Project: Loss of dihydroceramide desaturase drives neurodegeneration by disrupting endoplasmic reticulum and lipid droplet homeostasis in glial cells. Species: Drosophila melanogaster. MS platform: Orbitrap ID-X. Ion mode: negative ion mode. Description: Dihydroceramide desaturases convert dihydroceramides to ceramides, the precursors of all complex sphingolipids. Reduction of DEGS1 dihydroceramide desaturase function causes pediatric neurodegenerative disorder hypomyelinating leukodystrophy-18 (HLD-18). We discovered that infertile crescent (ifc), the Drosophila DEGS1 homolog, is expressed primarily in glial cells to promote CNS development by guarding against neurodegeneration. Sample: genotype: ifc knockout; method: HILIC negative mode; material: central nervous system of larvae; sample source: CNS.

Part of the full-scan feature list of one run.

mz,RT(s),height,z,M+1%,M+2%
151.040,70,6.3e3,-,-,-
94.030,70,5.1e3,-,-,-
239.140,70,4.9e3,-,-,-
714.511,71,1.9e4,-,-,-
145.087,71,1.4e4,-,-,-
88.004,71,1.2e4,-,-,-
129.019,71,1.1e4,-,-,-
74.991,71,7.0e3,-,-,-
96.009,71,6.4e3,-,-,-
93.035,71,5.2e3,-,-,-
134.894,71,5.1e3,-,-,-
113.061,71,4.6e3,-,-,-
297.153,71,4.5e3,-,-,-
148.051,71,4.3e3,-,-,-
185.118,71,4.0e3,-,-,-
112.040,71,3.9e3,-,-,-
100.040,71,3.2e3,-,-,-
179.035,71,3.2e3,-,-,-
147.056,71,3.0e3,-,-,-
158.047,71,2.5e3,-,-,-
115.051,71,2.2e3,-,-,-
171.066,73,1.6e4,-,-,-
150.989,73,1.4e4,-,-,-
130.051,73,1.3e4,-,-,-
168.999,73,9.9e3,-,-,-
131.061,73,7.0e3,-,-,-
189.076,73,6.3e3,-,-,-
114.056,73,5.8e3,-,-,-
125.036,73,5.7e3,-,-,-
245.103,73,4.9e3,-,-,-
111.056,73,4.7e3,-,-,-
156.066,73,2.8e3,-,-,-
211.061,73,2.2e3,-,-,-
113.036,75,2.5e4,-,-,-
116.035,75,2.4e4,-,-,-
91.029,75,2.0e4,-,-,-
141.030,75,1.5e4,-,-,-
163.033,75,1.2e4,1,13,-
127.076,75,9.9e3,-,-,-
229.072,75,7.7e3,-,-,-
173.045,75,7.5e3,-,-,-
100.985,75,7.3e3,-,-,-
249.098,75,6.8e3,-,-,-
119.035,75,6.6e3,-,-,-
132.030,75,5.9e3,-,-,-
77.014,75,4.9e3,-,-,-
96.976,75,4.8e3,-,-,-
125.900,75,4.6e3,-,-,-
131.046,75,4.3e3,-,-,-
144.030,75,4.1e3,-,-,-
117.030,75,3.5e3,-,-,-
191.056,75,2.0e3,-,-,-
147.030,77,1.7e4,-,-,-
154.947,77,8.5e3,-,-,-
194.905,77,7.7e3,-,-,-
154.026,77,7.3e3,-,-,-
115.002,77,7.0e3,-,-,-
102.056,78,5.5e3,-,-,-
306.077,78,4.3e3,-,-,-
110.976,78,3.0e3,-,-,-
217.022,78,2.7e3,-,-,-
194.906,80,1.7e4,-,-,-
154.947,80,1.7e4,-,-,-
107.025,80,5.3e3,-,-,-
92.025,80,5.2e3,-,-,-
336.899,80,3.3e3,-,-,-
155.947,80,1.9e3,-,-,-
77.013,82,9.0e3,-,-,-
253.087,82,3.2e3,-,-,-
120.057,82,2.4e3,-,-,-
208.935,82,2.2e3,-,-,-
235.954,84,6.5e3,-,-,-
232.925,84,3.2e3,-,-,-
110.976,84,2.5e3,-,-,-
176.071,84,2.2e3,-,-,-
82.954,84,2.2e3,-,-,-
195.906,84,2.1e3,-,-,-
215.047,84,2.1e3,-,-,-
76.012,86,2.5e4,-,-,-
76.011,86,6.3e3,-,-,-
112.004,86,4.7e3,-,-,-
96.009,86,4.0e3,-,-,-
142.041,86,3.4e3,-,-,-
123.012,86,3.4e3,-,-,-
124.040,86,2.7e3,-,-,-
272.884,86,1.9e3,-,-,-
116.072,87,7.3e3,-,-,-
198.954,87,4.2e3,-,-,-
85.004,87,3.1e3,-,-,-
164.072,87,2.9e3,-,-,-
744.559,87,2.8e3,-,-,-
103.003,87,2.1e3,-,-,-
185.082,87,1.9e3,-,-,-
167.036,87,1.9e3,-,-,-
255.229,89,1.9e4,1,10,-
132.929,89,8.7e3,-,-,-
108.995,89,5.3e3,-,-,-
79.030,89,4.0e3,-,-,-
81.046,89,3.5e3,-,-,-
127.015,89,2.5e3,-,-,-
